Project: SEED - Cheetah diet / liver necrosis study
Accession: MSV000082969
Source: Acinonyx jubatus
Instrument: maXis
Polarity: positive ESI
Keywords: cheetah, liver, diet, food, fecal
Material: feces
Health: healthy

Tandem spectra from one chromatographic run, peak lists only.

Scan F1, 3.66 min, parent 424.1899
120.0813: 5
124.0775: 16
136.0762: 5
138.0912: 7
180.1026: 100
181.1048: 14
303.1714: 12
304.1764: 4
329.2133: 20
359.1273: 5

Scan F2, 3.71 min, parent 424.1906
124.0754: 14
180.1023: 100
181.1062: 15
303.1713: 10

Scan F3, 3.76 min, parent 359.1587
105.0717: 5
124.0755: 7
146.0574: 4
164.0726: 6
185.1093: 6
199.1230: 6
200.0967: 17
203.0546: 4
204.0642: 100
206.0439: 20
206.1180: 7
213.1058: 8
214.1099: 10
221.0669: 6
227.1193: 15
228.0850: 6
241.0973: 5
253.0999: 4
255.1147: 27
256.0952: 8
271.1039: 5
273.1233: 67
274.1281: 9
283.1098: 34
301.1188: 24
302.1228: 6
327.1323: 7
359.1574: 80

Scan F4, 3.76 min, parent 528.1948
196.9437: 6
214.9529: 8
232.9658: 5
427.1447: 5
469.1581: 6
487.1673: 35
488.1744: 9
505.1777: 100
506.1826: 26
507.1795: 10
523.1858: 7

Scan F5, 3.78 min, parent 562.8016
70.0665: 13
155.0470: 4
169.1342: 4
172.0707: 7
183.1490: 6
186.1233: 4
214.1195: 12
215.1392: 100
216.1427: 11
241.0939: 4
259.1037: 4
371.1170: 4
485.1548: 4
503.1638: 8

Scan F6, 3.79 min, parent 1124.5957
211.1488: 6
214.1222: 5
215.1391: 80
216.1379: 8
388.1447: 7
425.2775: 45
426.2802: 13
469.2005: 7
487.2232: 13
488.2138: 5
524.3332: 7
583.2542: 6
584.2316: 26
585.2506: 7
586.2843: 5
587.2876: 6
601.2559: 13
638.3743: 6
641.3470: 5
655.3049: 8
665.2865: 6
666.2750: 12
667.2885: 8
672.3332: 7
682.3179: 13
683.3011: 69
684.3054: 22
685.3035: 9
700.3248: 100
701.3281: 40
702.3292: 12
893.4404: 5
910.4653: 46
911.4641: 19
912.4650: 6
1124.5964: 93

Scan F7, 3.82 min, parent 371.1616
93.0708: 1
97.0710: 1
120.0799: 1
124.0781: 2
126.0911: 1
129.0686: 1
130.0882: 1
136.0759: 1
164.0678: 2
171.0580: 1
197.1286: 1
204.1028: 1
218.1193: 1
241.0976: 15
243.0928: 1
245.0911: 1
251.0805: 1
255.1153: 2
269.0945: 3
297.0905: 3
299.0901: 2
301.1227: 2
309.0823: 1
313.9462: 1
353.1534: 8
354.1465: 1
371.1623: 100

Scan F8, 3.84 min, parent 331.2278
93.0701: 14
105.0705: 22
107.0866: 23
119.0865: 18
131.0858: 14
133.1014: 15
135.1165: 14
143.0846: 12
145.1018: 28
147.0806: 14
147.1181: 32
149.1325: 12
157.1006: 30
159.1169: 42
161.0965: 46
163.1120: 19
169.1012: 15
171.1174: 20
173.0961: 16
173.1329: 14
175.1124: 45
183.1175: 19
187.1112: 12
189.1266: 13
197.1335: 13
199.1483: 13
213.1263: 12
253.1954: 100
254.2012: 22
265.1955: 18
271.2061: 74
272.2104: 21
283.2048: 27
295.2064: 23
313.2168: 21
331.2259: 51

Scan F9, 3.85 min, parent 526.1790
369.1741: 5
387.1852: 10
405.1965: 9
423.2068: 6
485.1524: 57
486.1564: 15
487.1521: 5
503.1628: 100
504.1652: 25
505.1642: 11
521.1748: 4

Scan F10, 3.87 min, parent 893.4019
271.2069: 15
295.2070: 4
313.2179: 12
331.2271: 100
332.2312: 26
333.2340: 5
349.2379: 39
350.2414: 9

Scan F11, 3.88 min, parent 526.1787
369.1775: 5
387.1859: 12
405.1964: 7
423.2067: 7
485.1519: 60
486.1545: 14
487.1531: 4
503.1630: 100
504.1668: 28
505.1623: 8
521.1736: 5

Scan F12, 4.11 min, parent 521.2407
322.1215: 5
324.1336: 5
338.1511: 100
339.1542: 27
350.1133: 36
351.1173: 10
364.1319: 8
365.1352: 41
366.1314: 7
382.1397: 27
383.1459: 5
396.1564: 7
397.1632: 67
398.1674: 18

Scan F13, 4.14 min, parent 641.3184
124.0750: 12
138.0911: 8
164.0691: 14
180.1056: 12
206.0828: 29
219.1135: 35
220.1179: 10
237.1250: 25
262.1049: 14
273.1238: 22
275.1403: 11
280.1191: 100
281.1236: 24
282.1295: 7
301.1547: 11
306.1004: 15
308.1124: 13
331.1304: 8
333.1467: 7
343.1653: 21
345.1443: 36
346.1508: 13
375.1530: 8
393.1643: 13
395.1562: 41
398.2077: 26
468.2117: 13
470.2358: 6
480.2142: 8
482.2320: 7
498.2216: 36
499.2247: 11
514.2220: 10
516.2336: 29
517.2362: 8
623.3013: 10

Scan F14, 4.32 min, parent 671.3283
124.0771: 29
202.1077: 24
228.0901: 11
238.1068: 15
271.1456: 50
273.1237: 16
289.1553: 100
290.1584: 22
301.1574: 19
305.1502: 16
307.1662: 13
315.1349: 18
321.1427: 18
323.1609: 16
324.1082: 18
333.1447: 13
351.1549: 16
370.1754: 13
423.1736: 16
429.1682: 11
445.1624: 20
480.2161: 19
498.2236: 50
499.2264: 12
514.2194: 15
516.2336: 58
517.2383: 23
532.2248: 11
546.2440: 56
547.2468: 25
603.2828: 14
613.2885: 14
621.2893: 30
622.2949: 17
639.3005: 79
640.3042: 30

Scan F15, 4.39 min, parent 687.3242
88.0766: 30
124.0757: 28
211.1435: 35
240.1240: 18
271.1442: 67
273.1220: 17
289.1562: 100
290.1569: 23
305.1504: 41
315.1367: 28
321.1453: 38
352.1030: 62
353.1343: 22
354.1200: 72
364.1382: 28
427.1493: 55
429.1659: 41
445.1611: 77
446.1686: 23
478.1981: 19
496.2090: 21
498.2239: 40
528.2352: 71
529.2314: 25
542.2487: 38
543.2514: 22
560.2609: 79
561.2579: 22
562.2370: 41
563.2321: 27
603.2802: 19
617.2988: 44
618.2988: 25
635.3112: 18
637.2858: 17
653.3184: 21

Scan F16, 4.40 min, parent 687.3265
88.0762: 23
124.0756: 33
211.1441: 31
271.1450: 96
272.1489: 21
273.1228: 29
289.1548: 100
290.1560: 22
305.1506: 29
315.1351: 31
321.1451: 26
329.1498: 23
352.1031: 91
353.1389: 30
354.1204: 76
427.1513: 42
429.1667: 30
444.1936: 24
445.1612: 68
446.1670: 21
447.1798: 25
496.2060: 24
498.2235: 41
528.2352: 65
529.2396: 23
542.2507: 31
560.2618: 68
561.2649: 25
562.2399: 38
563.2308: 20
603.2850: 32
617.2966: 82
618.3008: 44
619.2800: 21
621.2940: 23
635.3045: 32

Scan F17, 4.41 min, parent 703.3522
124.0747: 9
240.1221: 6
271.1477: 6
289.1559: 18
301.1549: 24
303.1647: 5
305.1480: 5
320.1214: 6
328.1471: 7
329.1471: 20
338.1262: 5
354.1198: 6
368.1335: 36
369.1415: 9
375.0891: 6
401.1774: 9
421.1627: 6
422.1655: 5
429.1688: 100
430.1719: 23
431.1827: 24
432.1813: 9
445.1523: 5
514.2242: 6
515.2134: 5
516.2335: 5
530.2513: 6
546.2420: 9
550.2161: 6
562.2374: 6
576.2148: 6
576.2612: 5
578.2301: 14
621.2957: 6
639.3010: 13
675.3011: 5

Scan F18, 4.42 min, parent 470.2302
107.0861: 5
124.0763: 8
142.9391: 9
145.1003: 5
146.0265: 5
166.0858: 7
173.1307: 6
180.1014: 12
183.1184: 5
184.1241: 5
187.1491: 5
201.1666: 6
215.1398: 4
229.1197: 4
253.1979: 5
255.1105: 4
257.1300: 9
271.2057: 5
281.2278: 5
285.1298: 4
287.2022: 10
301.1555: 5
317.1530: 5
317.2245: 6
323.2337: 4
335.2386: 7
345.1447: 100
346.1513: 17
397.3055: 9
433.3273: 6

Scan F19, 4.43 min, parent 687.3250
88.0768: 22
124.0776: 12
193.1363: 13
211.1448: 29
271.1457: 52
272.1486: 16
273.1236: 12
287.1415: 19
289.1562: 52
290.1577: 13
305.1496: 30
315.1351: 13
323.1617: 12
329.1496: 16
352.1041: 76
353.1326: 23
354.1196: 100
355.1229: 18
427.1515: 37
429.1656: 19
445.1612: 60
446.1666: 22
447.1742: 16
498.2241: 17
499.2276: 16
544.2318: 11
560.2571: 14
562.2392: 37
563.2381: 18
603.2790: 12
617.2994: 41
618.3009: 21
619.2698: 11
635.3115: 14
637.2844: 16
653.3242: 15

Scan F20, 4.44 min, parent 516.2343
142.9383: 9
145.1021: 4
229.1351: 4
257.1301: 14
258.1376: 5
285.1229: 7
301.1545: 100
302.1584: 18
303.1324: 9
328.1436: 21
329.1471: 20
330.1509: 6
355.2639: 11
371.1589: 5
401.1706: 11
413.1714: 6
429.1674: 43
430.1668: 14
431.1802: 21
432.1826: 5
462.2645: 9
480.2740: 4
516.2372: 35

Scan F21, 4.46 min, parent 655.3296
124.0749: 18
164.0716: 16
166.0862: 14
182.0815: 25
271.1400: 16
287.1390: 17
289.1557: 17
299.1381: 21
301.1547: 70
302.1598: 21
303.1362: 15
305.1463: 21
329.1469: 15
407.1815: 24
413.1707: 15
414.1798: 19
431.1780: 15
445.1639: 19
464.2172: 19
466.1997: 23
468.2156: 100
469.2174: 49
480.2130: 18
482.2281: 22
498.2260: 33
499.2273: 16
500.2404: 24
528.2331: 16
530.2472: 57
538.2516: 16
587.2896: 39
588.2870: 19
605.2921: 51
606.3043: 19
623.3079: 83
624.3138: 29

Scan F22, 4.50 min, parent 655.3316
164.0707: 11
287.1393: 15
289.1548: 14
299.1391: 27
301.1547: 48
302.1587: 11
303.1328: 19
305.1515: 32
317.1505: 12
321.1437: 11
407.1820: 20
408.1887: 13
414.1792: 25
415.1829: 10
431.1799: 10
456.2128: 12
464.2176: 22
465.2175: 12
466.1972: 20
468.2129: 100
469.2162: 32
480.2144: 13
481.2197: 10
482.2271: 14
498.2223: 22
499.2298: 22
500.2384: 28
530.2510: 72
531.2535: 21
587.2861: 42
588.2913: 15
605.2969: 64
606.3032: 25
623.3077: 98
624.3098: 34
625.3143: 10

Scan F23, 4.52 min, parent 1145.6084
225.1266: 7
229.1536: 15
303.1717: 7
328.2256: 9
334.1423: 6
354.1592: 6
372.1803: 18
376.1913: 6
433.2163: 9
447.2232: 13
467.2475: 7
485.2632: 9
505.2313: 7
546.2925: 6
560.3146: 7
576.2705: 8
582.2824: 9
583.2632: 6
600.2939: 13
634.2704: 12
675.3325: 8
705.3104: 18
747.3597: 9
748.3633: 7
770.3962: 11
788.4195: 9
800.3823: 10
804.3756: 25
805.3844: 16
818.3961: 51
819.3929: 16
820.3948: 8
917.4614: 100
918.4630: 56
919.4713: 19
1145.6179: 19

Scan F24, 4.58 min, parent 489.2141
135.1162: 5
159.0562: 9
233.1532: 4
259.1707: 4
290.0942: 11
335.2359: 11
339.1250: 5
350.1134: 100
351.1183: 31
353.2466: 13
354.1490: 8
354.2493: 5
355.2641: 23
356.2708: 5
364.1297: 5
365.1361: 98
366.1391: 27
367.1443: 6
382.1450: 4
414.1684: 38
415.1748: 11
427.1737: 6
428.1848: 6
455.1711: 14
456.1767: 4

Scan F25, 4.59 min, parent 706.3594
458.2083: 100
459.2127: 36
460.2157: 6
582.2845: 8
583.2866: 4
706.3589: 68

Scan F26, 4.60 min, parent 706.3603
458.2082: 100
459.2121: 35
460.2154: 6
582.2835: 7
706.3597: 58

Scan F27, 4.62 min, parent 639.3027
148.0770: 7
162.0899: 6
166.0866: 10
206.0820: 20
209.1275: 5
210.1107: 5
269.1308: 5
273.1596: 9
287.1027: 5
289.1545: 8
301.1546: 100
302.1592: 23
303.1339: 7
305.1143: 13
305.1495: 6
321.1462: 6
328.1452: 16
329.1506: 22
339.1592: 5
353.2484: 7
371.1594: 5
401.1699: 9
411.1561: 5
413.1766: 12
414.1848: 4
429.1661: 74
430.1694: 20
431.1812: 29
432.1870: 9
498.2234: 5
514.2219: 5
516.2339: 8
517.2237: 7
602.3609: 5
620.3736: 6
639.3043: 17

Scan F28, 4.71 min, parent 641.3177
124.0753: 13
162.0920: 21
166.0856: 19
180.1027: 100
181.1050: 13
206.0816: 92
207.0861: 18
208.0966: 20
280.1205: 26
289.1544: 13
290.1053: 11
293.1490: 17
301.1535: 40
303.1703: 49
304.1747: 10
305.1147: 16
308.1128: 87
309.1169: 17
329.1516: 14
393.1632: 17
398.2086: 61
399.2139: 10
412.1871: 10
413.1713: 12
429.1672: 80
430.1716: 25
431.1804: 33
432.1829: 11
480.2141: 16
496.2078: 13
498.2207: 16
499.2102: 11
514.2192: 16
516.2330: 19
517.2208: 23
639.3028: 14

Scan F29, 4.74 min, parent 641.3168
124.0765: 17
148.0762: 12
162.0917: 10
180.1020: 64
206.0814: 45
208.0961: 15
217.1178: 20
262.1101: 9
280.1180: 11
289.1555: 13
293.1487: 11
301.1546: 49
302.1591: 11
303.1700: 29
304.1765: 9
308.1133: 69
309.1161: 15
328.1428: 13
329.1501: 27
393.1627: 16
398.2072: 34
399.2092: 13
401.1754: 14
413.1700: 12
429.1657: 100
430.1730: 26
431.1813: 33
432.1845: 11
456.2104: 9
498.2217: 13
514.2153: 13
516.2327: 23
517.2280: 15
603.2833: 10
638.3444: 9
639.2968: 26

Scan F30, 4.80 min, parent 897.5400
247.1682: 5
261.1868: 6
353.2497: 8
355.2642: 80
356.2670: 23
357.2743: 4
369.2457: 5
371.2567: 9
373.2737: 100
374.2760: 22
389.2732: 9
413.2663: 14
454.2386: 5
